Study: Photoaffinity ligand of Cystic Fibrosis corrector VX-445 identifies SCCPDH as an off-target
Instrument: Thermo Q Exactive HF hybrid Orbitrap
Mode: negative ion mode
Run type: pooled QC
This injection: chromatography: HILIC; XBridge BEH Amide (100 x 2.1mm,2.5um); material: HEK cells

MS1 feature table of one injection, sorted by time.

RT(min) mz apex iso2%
1.48 137.024 1.8e5 -
1.48 126.904 8.4e4 -
1.48 399.010 8.4e4 -
1.48 431.016 7.5e4 -
1.48 115.039 5.5e4 -
1.48 777.550 5.0e4 -
1.48 445.032 4.7e4 -
1.48 128.996 3.3e4 -
1.48 379.003 3.3e4 -
1.48 477.038 3.2e4 -
1.48 480.310 3.1e4 -
1.48 145.086 2.8e4 -
1.48 147.121 2.6e4 -
1.49 381.019 6.5e4 -
1.49 93.035 5.9e4 -
1.49 384.994 5.1e4 -
1.49 334.998 4.9e4 -
1.49 444.995 2.5e4 -
1.49 133.991 2.4e4 -
1.49 367.004 7.7e4 -
1.49 413.026 4.9e4 -
1.49 199.007 4.6e4 -
1.49 427.005 4.0e4 -
1.49 394.999 3.6e4 -
1.49 123.901 3.1e4 -
1.49 362.993 2.9e4 -
1.49 409.015 2.7e4 -
1.49 377.008 2.7e4 -
1.49 252.994 2.6e4 -
1.49 159.007 2.4e4 -
1.50 597.306 4.8e4 -
1.50 599.321 1.5e5 -
1.50 307.112 6.7e4 -
1.50 524.300 6.3e4 -
1.51 349.013 5.8e4 -
1.51 136.862 5.2e4 -
1.51 173.926 2.7e4 -
1.51 395.035 2.3e4 -
1.52 201.076 6.3e4 -
1.52 127.000 3.0e4 -
